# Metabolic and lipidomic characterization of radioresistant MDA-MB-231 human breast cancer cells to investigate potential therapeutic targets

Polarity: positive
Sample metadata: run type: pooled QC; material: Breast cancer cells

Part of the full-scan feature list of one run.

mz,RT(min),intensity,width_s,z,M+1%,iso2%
819.3,1.78,4.6e4,2,1,78,-
592.8,1.78,3.0e4,9,-,-,-
563.8,1.78,2.5e4,4,-,-,-
758.6,1.78,4.4e4,6,1,76,-
576.6,1.78,2.6e4,4,-,-,-
803.1,1.78,7.6e4,7,-,-,-
594.7,1.78,3.8e4,3,1,52,-
746.5,1.78,3.1e4,4,1,58,-
759.0,1.78,2.7e4,5,-,-,-
734.6,1.78,2.8e4,8,-,-,-
733.5,1.78,2.8e4,6,-,-,-
787.9,1.79,6.6e4,5,-,-,-
786.1,1.79,5.4e4,2,-,-,-
507.6,1.79,4.3e4,5,-,-,-
784.5,1.79,3.2e4,3,-,-,-
1009.5,1.79,3.1e4,16,-,-,-
787.2,1.79,1.1e5,11,-,-,-
720.5,1.79,3.9e4,4,-,-,-
578.8,1.79,3.7e4,6,-,-,-
785.6,1.79,3.1e4,3,-,-,-
805.3,1.79,2.5e4,7,-,-,-
803.3,1.79,6.9e4,4,-,-,-
788.5,1.79,5.8e4,13,1,46,-
785.2,1.79,2.8e4,6,-,-,-
746.7,1.79,2.6e4,5,-,-,-
803.7,1.79,4.7e4,6,-,-,-
609.0,1.79,2.8e4,2,-,-,-
787.7,1.80,7.6e4,4,1,64,-
563.2,1.80,3.7e4,4,1,42,-
762.3,1.80,2.8e4,7,-,-,-
761.5,1.80,5.4e4,11,1,51,-
782.6,1.80,2.5e4,3,-,-,-
817.2,1.80,2.4e4,8,-,-,-
1011.7,1.80,1.1e5,7,-,-,-
507.7,1.80,3.9e4,3,-,-,-
1009.5,1.80,3.3e4,6,-,-,-
594.4,1.80,2.7e4,2,-,-,-
721.4,1.80,2.7e4,10,-,-,-
760.5,1.80,1.0e5,8,1,43,16
1013.0,1.80,3.7e4,3,1,64,-
610.0,1.80,3.2e4,2,-,-,-
790.2,1.80,2.8e4,5,1,60,-
799.9,1.80,2.5e4,2,-,-,-
1012.3,1.81,7.8e4,6,-,-,-
816.3,1.81,2.7e4,1,1,80,-
786.7,1.81,9.5e4,2,-,-,-
819.1,1.81,4.8e4,3,-,-,-
732.5,1.81,4.7e4,3,1,62,-
1012.4,1.81,7.9e4,2,1,45,30
804.3,1.81,4.4e4,6,-,-,-
819.5,1.81,4.1e4,4,-,-,-
610.5,1.81,3.7e4,1,-,-,-
785.7,1.81,2.9e4,4,-,-,-
789.2,1.81,3.4e4,7,-,-,-
611.2,1.81,3.1e4,7,-,-,-
1012.6,1.81,7.0e4,2,-,-,-
788.3,1.81,4.9e4,3,1,66,-
610.8,1.81,3.9e4,4,-,-,-
1010.3,1.81,3.8e4,2,-,-,-
758.7,1.81,3.6e4,4,-,-,-
804.6,1.81,3.4e4,7,-,-,-
720.6,1.81,2.9e4,1,-,-,-
820.2,1.82,4.0e4,5,-,-,-
595.0,1.82,3.4e4,3,-,-,-
820.8,1.82,2.8e4,7,-,-,-
804.2,1.89,2.4e4,4,-,-,-
506.6,1.92,4.6e4,2,1,48,-
786.9,1.92,4.1e4,2,1,51,-
786.5,1.92,3.8e4,2,1,62,-
802.8,1.92,3.8e4,2,1,65,-
802.5,1.92,3.4e4,2,1,73,-
803.1,1.92,3.4e4,2,-,-,-
818.9,1.92,3.2e4,2,1,54,-
611.0,1.92,2.9e4,2,-,-,-
760.4,1.92,2.8e4,4,1,75,-
614.9,1.92,2.8e4,2,1,45,-
615.3,1.92,2.7e4,2,-,-,-
801.7,1.92,2.7e4,2,-,-,-
630.9,1.92,2.6e4,2,1,43,-
507.8,1.92,2.5e4,2,-,-,-
594.9,1.92,2.5e4,2,1,36,-
616.1,1.92,2.5e4,2,-,-,-
616.7,1.92,2.5e4,2,1,42,-
610.6,1.92,2.5e4,2,1,61,-
506.5,1.94,5.4e4,2,-,-,-
760.6,1.94,3.6e4,2,-,-,-
1011.2,1.94,3.3e4,2,-,-,-
803.2,1.96,5.5e4,2,1,50,-
801.1,1.96,4.8e4,1,1,69,-
786.5,1.96,4.6e4,2,1,64,-
800.6,1.96,4.3e4,1,-,-,-
507.7,1.96,4.0e4,1,1,49,23
760.3,1.96,4.0e4,2,-,-,-
1011.8,1.96,3.9e4,1,-,-,-
818.7,1.96,3.6e4,1,1,55,-
819.1,1.96,3.5e4,1,1,82,-
802.5,1.96,3.5e4,2,-,-,-
614.9,1.96,3.4e4,1,1,50,-
803.6,1.96,3.2e4,1,1,81,-
732.6,1.96,3.2e4,2,1,65,-
594.8,1.96,3.1e4,1,1,33,-
608.7,1.96,3.1e4,1,-,-,-
609.2,1.96,3.0e4,1,1,63,-
1010.8,1.96,2.8e4,1,-,-,-
823.0,1.96,2.7e4,1,1,45,-
611.2,1.96,2.7e4,3,-,-,-
613.0,1.96,2.6e4,2,1,63,-
563.2,1.96,2.6e4,1,1,37,-
585.1,1.96,2.5e4,1,1,31,-
578.7,1.96,2.5e4,1,-,-,-
1013.5,1.96,2.6e4,1,1,34,-
788.1,1.96,6.0e4,1,1,54,29
761.6,1.96,4.7e4,1,1,57,25
1012.2,1.96,4.6e4,1,-,-,-
803.9,1.96,4.3e4,1,1,58,-
804.6,1.96,2.8e4,1,1,63,-
787.2,1.97,6.4e4,2,-,-,-
787.5,1.97,6.2e4,1,1,59,-
760.8,1.97,4.7e4,2,1,51,-
1012.5,1.97,4.5e4,2,-,-,-
